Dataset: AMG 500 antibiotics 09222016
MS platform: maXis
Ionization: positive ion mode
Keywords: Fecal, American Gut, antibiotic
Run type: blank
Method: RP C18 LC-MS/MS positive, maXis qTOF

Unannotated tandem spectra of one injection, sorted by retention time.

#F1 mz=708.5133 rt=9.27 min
- 147.114 [2%]
- 251.047 [11%]
- 307.110 [2%]
- 327.079 [27%]
- 328.079 [6%]
- 383.142 [14%]
- 384.145 [3%]
- 439.202 [32%]
- 440.208 [8%]
- 495.266 [71%]
- 496.271 [17%]
- 497.274 [3%]
- 551.327 [17%]
- 552.334 [7%]
- 607.391 [23%]
- 608.393 [9%]
- 609.392 [3%]
- 663.454 [100%]
- 664.458 [48%]
- 665.453 [7%]
- 708.512 [14%]

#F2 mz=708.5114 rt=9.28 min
- 147.118 [3%]
- 251.046 [16%]
- 307.113 [2%]
- 327.077 [35%]
- 328.081 [6%]
- 383.140 [18%]
- 384.151 [3%]
- 439.205 [39%]
- 440.205 [11%]
- 495.266 [82%]
- 496.270 [24%]
- 497.272 [2%]
- 551.327 [23%]
- 552.332 [8%]
- 607.391 [20%]
- 608.396 [8%]
- 609.405 [2%]
- 663.453 [100%]
- 664.458 [37%]
- 665.460 [7%]
- 708.516 [13%]

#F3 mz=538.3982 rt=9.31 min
- 281.294 [15%]
- 282.280 [78%]
- 283.282 [13%]
- 299.304 [29%]
- 300.306 [3%]
- 369.212 [2%]
- 464.510 [2%]
- 538.398 [100%]

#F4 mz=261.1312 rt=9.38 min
- 131.069 [3%]
- 147.092 [7%]
- 169.108 [6%]
- 191.975 [6%]
- 200.101 [4%]
- 259.118 [4%]
- 261.133 [100%]

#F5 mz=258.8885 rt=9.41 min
- 90.974 [74%]
- 95.084 [26%]
- 174.126 [40%]
- 229.067 [38%]
- 242.178 [36%]
- 257.099 [100%]
- 257.139 [24%]

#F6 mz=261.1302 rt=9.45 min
- 90.976 [19%]
- 147.088 [5%]
- 261.127 [100%]

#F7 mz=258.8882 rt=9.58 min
- 90.976 [100%]
- 217.103 [25%]
- 230.839 [63%]
- 257.154 [24%]

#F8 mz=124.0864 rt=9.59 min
- 83.058 [15%]
- 124.085 [100%]

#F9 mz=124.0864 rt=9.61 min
- 83.059 [12%]
- 107.057 [3%]
- 124.087 [100%]

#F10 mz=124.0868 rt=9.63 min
- 83.058 [7%]
- 124.087 [100%]

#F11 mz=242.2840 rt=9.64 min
- 85.101 [13%]
- 172.973 [8%]
- 242.281 [100%]

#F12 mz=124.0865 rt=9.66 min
- 123.090 [15%]
- 124.087 [100%]

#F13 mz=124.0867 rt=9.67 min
- 123.092 [41%]
- 124.086 [100%]

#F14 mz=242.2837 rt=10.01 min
- 85.101 [11%]
- 242.284 [100%]

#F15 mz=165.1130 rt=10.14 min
- 83.060 [11%]
- 84.964 [5%]
- 95.061 [3%]
- 107.060 [11%]
- 118.964 [4%]
- 124.086 [42%]
- 125.089 [6%]
- 125.993 [2%]
- 131.059 [4%]
- 136.084 [5%]
- 148.087 [20%]
- 165.112 [100%]

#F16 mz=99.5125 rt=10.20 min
- 74.939 [7%]
- 87.008 [5%]
- 88.004 [37%]
- 89.001 [4%]
- 92.951 [7%]
- 93.004 [6%]
- 96.931 [2%]
- 97.009 [100%]
- 98.008 [4%]

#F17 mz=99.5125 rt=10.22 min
- 74.936 [5%]
- 78.001 [7%]
- 87.003 [18%]
- 88.004 [32%]
- 91.962 [4%]
- 92.947 [4%]
- 96.012 [26%]
- 97.009 [100%]
- 97.115 [2%]
- 98.008 [12%]

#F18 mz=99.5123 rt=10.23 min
- 74.935 [3%]
- 79.000 [3%]
- 87.003 [8%]
- 87.072 [3%]
- 88.005 [25%]
- 88.950 [3%]
- 89.000 [5%]
- 96.009 [22%]
- 97.010 [100%]
- 98.009 [17%]

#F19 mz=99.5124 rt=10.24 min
- 87.004 [24%]
- 88.004 [26%]
- 88.022 [3%]
- 96.009 [22%]
- 97.009 [100%]
- 98.008 [9%]

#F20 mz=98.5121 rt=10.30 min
- 77.999 [7%]
- 84.947 [6%]
- 86.006 [13%]
- 87.005 [100%]
- 88.022 [5%]
- 88.949 [6%]
- 95.012 [11%]
- 96.009 [94%]
- 97.010 [15%]

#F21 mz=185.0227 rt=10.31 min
- 74.953 [13%]
- 84.959 [36%]
- 102.966 [12%]
- 114.956 [19%]
- 116.970 [64%]
- 117.979 [100%]
- 119.976 [13%]
- 125.964 [12%]
- 126.966 [28%]
- 127.977 [28%]
- 131.972 [16%]
- 132.963 [13%]
- 134.009 [12%]
- 135.989 [18%]
- 142.962 [21%]
- 143.960 [17%]
- 159.966 [15%]
- 161.968 [32%]
- 162.007 [31%]
- 178.970 [12%]
- 179.977 [34%]
- 181.951 [34%]

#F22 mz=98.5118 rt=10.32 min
- 86.009 [16%]
- 87.004 [100%]
- 88.005 [8%]
- 90.947 [7%]
- 95.008 [7%]
- 96.009 [61%]
- 97.009 [7%]

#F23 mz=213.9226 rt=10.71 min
- 74.954 [8%]
- 78.950 [6%]
- 102.969 [13%]
- 120.985 [8%]
- 128.947 [10%]
- 143.994 [13%]
- 144.983 [8%]
- 149.118 [6%]
- 149.935 [8%]
- 163.008 [8%]
- 168.925 [14%]
- 169.929 [8%]
- 178.917 [8%]
- 183.920 [9%]
- 186.936 [9%]
- 187.899 [10%]
- 188.924 [6%]
- 203.000 [6%]
- 203.935 [28%]
- 204.946 [7%]
- 205.929 [9%]
- 213.922 [100%]

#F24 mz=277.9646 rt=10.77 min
- 167.915 [24%]
- 168.923 [55%]
- 169.932 [76%]
- 179.930 [16%]
- 183.912 [69%]
- 185.925 [17%]
- 186.934 [16%]
- 195.888 [12%]
- 201.925 [39%]
- 203.942 [44%]
- 204.944 [46%]
- 210.896 [14%]
- 213.919 [100%]
- 214.925 [34%]
- 215.904 [18%]
- 219.934 [24%]
- 231.932 [80%]
- 232.933 [23%]
- 236.941 [29%]
- 252.959 [12%]
- 253.880 [20%]
- 254.949 [54%]

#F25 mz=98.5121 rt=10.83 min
- 86.006 [6%]
- 87.004 [100%]
- 87.124 [6%]
- 89.008 [5%]
- 90.933 [5%]
- 90.952 [4%]
- 95.012 [8%]
- 96.010 [90%]

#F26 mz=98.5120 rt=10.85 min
- 74.954 [8%]
- 86.977 [4%]
- 87.004 [100%]
- 88.010 [8%]
- 90.947 [14%]
- 96.010 [98%]
- 97.010 [13%]

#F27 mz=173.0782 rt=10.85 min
- 81.070 [17%]
- 84.959 [15%]
- 99.006 [13%]
- 107.953 [33%]
- 110.976 [12%]
- 113.963 [16%]
- 122.019 [30%]
- 125.957 [7%]
- 125.988 [11%]
- 128.951 [16%]
- 130.966 [13%]
- 131.971 [18%]
- 132.002 [30%]
- 144.987 [5%]
- 146.981 [17%]
- 148.975 [100%]
- 154.974 [18%]
- 155.967 [12%]
- 173.075 [54%]

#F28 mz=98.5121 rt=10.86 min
- 74.953 [6%]
- 78.004 [5%]
- 87.004 [59%]
- 88.951 [8%]
- 95.011 [12%]
- 96.009 [100%]

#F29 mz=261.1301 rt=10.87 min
- 114.972 [11%]
- 157.987 [7%]
- 196.923 [7%]
- 207.915 [10%]
- 209.000 [11%]
- 214.930 [11%]
- 215.917 [14%]
- 217.861 [9%]
- 226.937 [12%]
- 233.904 [14%]
- 237.909 [10%]
- 237.936 [10%]
- 239.045 [9%]
- 255.890 [13%]
- 261.131 [100%]

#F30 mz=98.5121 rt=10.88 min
- 74.953 [8%]
- 85.997 [9%]
- 86.011 [12%]
- 87.004 [100%]
- 90.950 [6%]
- 96.009 [97%]
- 97.008 [15%]

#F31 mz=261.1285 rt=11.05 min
- 74.933 [16%]
- 131.972 [7%]
- 131.991 [10%]
- 132.903 [11%]
- 182.979 [15%]
- 185.937 [10%]
- 188.948 [11%]
- 201.862 [13%]
- 208.962 [12%]
- 236.904 [8%]
- 236.941 [23%]
- 237.942 [10%]
- 254.954 [21%]
- 258.177 [5%]
- 261.131 [100%]

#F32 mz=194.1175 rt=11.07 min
- 94.945 [16%]
- 107.066 [16%]
- 124.973 [19%]
- 125.963 [11%]
- 135.047 [20%]
- 136.049 [14%]
- 147.957 [12%]
- 151.100 [14%]
- 152.959 [11%]
- 154.971 [15%]
- 170.915 [8%]
- 170.966 [8%]
- 180.905 [14%]
- 188.927 [11%]
- 194.114 [100%]

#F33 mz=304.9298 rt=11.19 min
- 127.869 [15%]
- 163.886 [11%]
- 174.888 [11%]
- 180.888 [11%]
- 195.879 [25%]
- 208.882 [16%]
- 224.874 [12%]
- 226.890 [21%]
- 227.886 [21%]
- 231.893 [17%]
- 253.877 [36%]
- 254.879 [14%]
- 255.882 [12%]
- 263.904 [100%]
- 264.907 [29%]
- 277.824 [15%]
- 280.862 [17%]
- 281.868 [31%]
- 281.916 [34%]
- 282.911 [14%]
- 299.936 [17%]
- 303.155 [11%]

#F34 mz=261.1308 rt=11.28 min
- 108.978 [8%]
- 128.973 [9%]
- 136.064 [8%]
- 145.051 [9%]
- 169.021 [9%]
- 185.045 [10%]
- 197.079 [8%]
- 218.037 [8%]
- 218.931 [8%]
- 219.934 [10%]
- 228.918 [8%]
- 233.066 [11%]
- 236.912 [5%]
- 236.941 [10%]
- 237.947 [8%]
- 261.130 [100%]

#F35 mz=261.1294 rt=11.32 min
- 97.969 [11%]
- 124.083 [7%]
- 169.925 [9%]
- 212.864 [7%]
- 227.923 [8%]
- 240.754 [11%]
- 254.951 [6%]
- 261.131 [100%]

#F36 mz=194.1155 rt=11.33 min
- 135.046 [21%]
- 167.952 [15%]
- 168.927 [20%]
- 183.910 [5%]
- 183.931 [16%]
- 186.937 [13%]
- 194.118 [100%]

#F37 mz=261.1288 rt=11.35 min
- 138.988 [9%]
- 168.963 [10%]
- 236.924 [10%]
- 237.942 [6%]
- 253.905 [6%]
- 254.957 [10%]
- 259.119 [10%]
- 261.130 [100%]

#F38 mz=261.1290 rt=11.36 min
- 153.963 [16%]
- 173.093 [4%]
- 175.099 [10%]
- 206.954 [12%]
- 250.916 [10%]
- 254.944 [9%]
- 259.115 [18%]
- 261.125 [100%]

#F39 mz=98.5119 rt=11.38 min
- 86.007 [24%]
- 87.005 [100%]
- 90.947 [11%]
- 96.009 [87%]

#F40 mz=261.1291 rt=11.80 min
- 200.101 [84%]
- 241.225 [69%]
- 255.942 [72%]
- 256.710 [41%]
- 259.017 [100%]

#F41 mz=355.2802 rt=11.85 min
- 143.096 [4%]
- 163.146 [3%]
- 166.103 [3%]
- 172.087 [2%]
- 212.193 [2%]
- 235.234 [1%]
- 258.173 [2%]
- 293.165 [2%]
- 295.289 [5%]
- 338.356 [4%]
- 353.200 [2%]
- 353.224 [6%]
- 353.682 [2%]
- 355.283 [100%]

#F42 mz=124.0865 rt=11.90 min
- 83.061 [5%]
- 124.087 [100%]

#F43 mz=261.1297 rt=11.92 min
- 105.046 [11%]
- 148.078 [9%]
- 162.095 [13%]
- 175.126 [11%]
- 205.936 [10%]
- 259.112 [9%]
- 261.128 [100%]

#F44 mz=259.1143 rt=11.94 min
- 136.087 [14%]
- 230.240 [5%]
- 259.114 [100%]

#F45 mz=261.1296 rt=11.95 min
- 214.116 [9%]
- 259.109 [7%]
- 261.132 [100%]

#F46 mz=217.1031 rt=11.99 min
- 188.113 [8%]
- 217.105 [100%]

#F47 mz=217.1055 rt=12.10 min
- 125.094 [11%]
- 134.071 [23%]
- 217.103 [100%]

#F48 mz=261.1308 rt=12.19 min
- 90.979 [12%]
- 134.999 [10%]
- 199.166 [6%]
- 240.082 [6%]
- 259.121 [14%]
- 261.132 [100%]

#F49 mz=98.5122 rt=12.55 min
- 87.004 [100%]
- 95.011 [42%]
- 96.011 [39%]
- 96.040 [10%]
- 96.065 [4%]
- 97.011 [15%]

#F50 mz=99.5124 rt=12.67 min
- 87.004 [62%]
- 88.002 [17%]
- 93.003 [10%]
- 96.009 [100%]
- 97.009 [31%]

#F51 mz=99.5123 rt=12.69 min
- 74.942 [8%]
- 76.933 [6%]
- 78.000 [9%]
- 79.001 [7%]
- 87.004 [50%]
- 88.004 [8%]
- 92.870 [7%]
- 94.942 [6%]
- 96.010 [66%]
- 96.117 [4%]
- 97.010 [100%]
- 97.087 [9%]
- 97.098 [14%]
- 98.008 [13%]

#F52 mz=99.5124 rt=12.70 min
- 78.000 [7%]
- 78.998 [4%]
- 86.916 [4%]
- 87.004 [56%]
- 88.005 [31%]
- 91.005 [3%]
- 91.106 [3%]
- 92.948 [5%]
- 96.009 [77%]
- 96.052 [3%]
- 97.009 [100%]
- 98.009 [14%]

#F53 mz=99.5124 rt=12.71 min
- 74.935 [6%]
- 87.004 [44%]
- 88.006 [22%]
- 92.952 [8%]
- 96.010 [66%]
- 97.010 [100%]
- 97.049 [5%]
- 98.007 [13%]

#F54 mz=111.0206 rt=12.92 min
- 77.999 [10%]
- 86.976 [4%]
- 87.005 [70%]
- 88.008 [3%]
- 88.952 [4%]
- 90.945 [4%]
- 96.009 [100%]
- 97.011 [8%]
- 99.011 [7%]
- 102.025 [5%]
- 102.990 [3%]
- 105.014 [8%]
- 105.985 [3%]
- 106.001 [3%]
- 108.956 [2%]
- 109.016 [3%]
